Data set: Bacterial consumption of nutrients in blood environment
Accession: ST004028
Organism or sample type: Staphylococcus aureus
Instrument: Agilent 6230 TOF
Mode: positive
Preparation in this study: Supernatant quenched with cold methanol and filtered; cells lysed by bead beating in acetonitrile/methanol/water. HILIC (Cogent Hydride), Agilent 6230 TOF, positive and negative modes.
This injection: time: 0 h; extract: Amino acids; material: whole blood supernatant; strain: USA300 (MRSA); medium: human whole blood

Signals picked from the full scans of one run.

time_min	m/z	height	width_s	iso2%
10.54	209.109	8.6e3	21	-
10.57	255.056	1.4e4	11	-
10.59	1079.606	7.8e3	43	-
10.66	122.931	4.2e4	18	-
10.69	162.150	1.0e4	21	-
10.69	378.200	9.1e3	52	-
10.71	242.936	2.0e4	18	-
10.71	491.223	1.2e4	12	-
10.71	427.107	1.1e4	12	-
10.71	394.881	9.7e3	103	-
10.71	127.023	9.1e3	18	-
10.72	144.986	3.4e4	177	-
10.72	315.151	2.4e4	16	-
10.72	214.061	1.4e4	9	-
10.72	427.103	1.2e4	11	-
10.74	299.136	1.1e4	19	-
10.74	482.410	8.9e3	191	-
10.76	124.084	3.4e4	18	-
10.76	86.102	9.1e3	18	-
10.76	116.077	8.6e3	15	-
10.76	229.137	7.8e3	17	-
10.77	385.301	8.6e3	12	-
10.79	277.143	1.6e4	6	-
10.79	630.325	1.1e4	10	-
10.79	229.132	9.1e3	11	-
10.79	166.099	8.3e3	12	-
10.79	305.164	8.0e3	13	-
10.81	140.038	3.5e4	18	-
10.81	144.990	3.4e4	18	-
10.81	133.094	3.0e4	18	-
10.81	89.069	2.7e4	18	-
10.81	143.125	2.4e4	21	-
10.81	120.115	2.3e4	15	-
10.81	133.139	2.1e4	21	-
10.81	73.077	1.6e4	15	-
10.81	99.098	1.6e4	18	-
10.81	304.092	1.2e4	18	-
10.81	310.924	1.1e4	15	-
10.81	82.997	1.1e4	15	-
10.84	255.056	2.5e4	8	-
10.84	125.068	1.4e4	20	-
10.84	261.139	1.3e4	60	-
10.84	487.363	8.0e3	71	-
10.86	224.089	1.1e4	9	-
10.86	429.319	8.5e3	66	-
10.87	604.389	1.0e4	11	-
10.87	185.071	7.8e3	24	-
10.89	596.402	2.4e4	12	-
10.89	588.418	1.2e4	13	-
10.89	604.392	1.0e4	9	-
10.89	293.173	9.1e3	16	-
10.89	520.345	8.0e3	57	-
10.89	353.137	7.9e3	23	-
10.89	264.118	7.7e3	13	-
10.91	182.131	1.0e4	36	-
10.91	311.137	9.3e3	42	-
10.91	327.133	7.9e3	19	-
10.94	157.050	1.2e4	39	-
10.94	135.116	8.7e3	18	-
10.96	137.075	2.6e4	17	-
10.96	277.144	2.2e4	7	-
10.97	290.073	1.5e4	9	-
10.97	130.097	9.8e3	61	-
10.99	285.171	1.2e4	10	-
11.01	133.136	2.4e4	78	-
11.01	61.046	1.9e4	15	-
11.01	838.442	1.2e4	11	-
11.02	229.134	8.4e3	11	-
11.04	242.931	2.2e4	98	-
11.04	146.984	1.6e4	172	-
11.04	143.151	1.4e4	34	-
11.04	378.197	7.9e3	9	-
11.09	304.087	1.6e4	9	-
11.16	296.072	4.8e4	8	-
11.16	58.067	4.5e4	17	-
11.16	259.108	1.5e4	4	-
11.16	348.085	1.5e4	7	-
11.16	364.058	9.1e3	8	-
11.16	416.067	8.0e3	7	-
11.17	321.204	3.8e4	10	-
11.17	322.199	1.2e4	15	-
11.19	61.043	2.1e4	8	-
11.21	752.924	9.1e3	14	-
11.22	763.917	1.3e4	15	-
11.22	291.672	7.7e3	5	-
11.24	298.060	3.4e4	6	-
11.24	582.330	3.4e4	7	-
11.24	130.094	1.1e4	15	-
11.27	116.119	2.7e4	128	-
11.27	310.919	1.3e4	82	-
11.27	378.906	9.1e3	75	-
11.29	294.945	8.9e3	50	-
11.31	271.185	3.4e4	76	-
11.31	153.109	9.8e3	48	-
11.32	182.142	2.3e4	4	-
11.32	165.109	1.5e4	67	-
11.34	95.067	2.4e4	19	-
11.34	210.120	1.0e4	20	-
11.36	135.108	1.4e4	16	-
11.36	365.172	8.3e3	19	-
